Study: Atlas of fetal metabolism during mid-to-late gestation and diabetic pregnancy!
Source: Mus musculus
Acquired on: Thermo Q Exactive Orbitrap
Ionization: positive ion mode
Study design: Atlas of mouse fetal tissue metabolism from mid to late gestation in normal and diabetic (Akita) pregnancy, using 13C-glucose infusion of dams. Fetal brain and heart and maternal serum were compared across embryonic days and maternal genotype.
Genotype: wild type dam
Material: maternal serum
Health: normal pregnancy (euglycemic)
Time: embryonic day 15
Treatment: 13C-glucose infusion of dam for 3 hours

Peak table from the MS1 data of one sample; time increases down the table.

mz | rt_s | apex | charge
179.0632 | 185 | 3.6e4 | -
151.1114 | 185 | 3.6e4 | -
445.1633 | 185 | 3.5e4 | -
924.7942 | 185 | 3.3e4 | -
256.3701 | 185 | 2.9e4 | -
510.3529 | 185 | 2.6e4 | -
510.5066 | 185 | 2.6e4 | -
282.3133 | 187 | 1.9e5 | -
242.0990 | 187 | 5.4e4 | -
212.0837 | 187 | 4.3e4 | -
192.0649 | 187 | 4.3e4 | -
215.1383 | 187 | 4.2e4 | -
122.0810 | 187 | 3.9e4 | -
228.0623 | 187 | 2.9e4 | -
354.2835 | 187 | 2.6e4 | -
157.0968 | 187 | 2.4e4 | -
193.0943 | 191 | 6.9e4 | -
313.1743 | 191 | 5.1e4 | -
150.1121 | 191 | 4.6e4 | -
546.3512 | 191 | 3.6e4 | -
329.0038 | 191 | 3.4e4 | -
180.1013 | 191 | 3.3e4 | -
207.1234 | 191 | 3.1e4 | -
153.0575 | 191 | 2.7e4 | -
217.1177 | 194 | 1.7e5 | -
224.0910 | 194 | 1.6e5 | -
231.0833 | 194 | 4.9e4 | -
174.0755 | 194 | 4.8e4 | -
134.0808 | 194 | 3.6e4 | -
124.0391 | 197 | 6.6e4 | -
211.1434 | 197 | 3.4e4 | -
223.1070 | 200 | 8.7e4 | -
415.2973 | 200 | 8.6e4 | 1
268.1034 | 200 | 6.0e4 | -
383.2162 | 200 | 4.7e4 | -
413.3358 | 200 | 4.2e4 | -
197.0681 | 200 | 3.7e4 | -
228.2678 | 200 | 3.7e4 | -
234.1501 | 200 | 3.7e4 | -
364.2185 | 200 | 3.4e4 | -
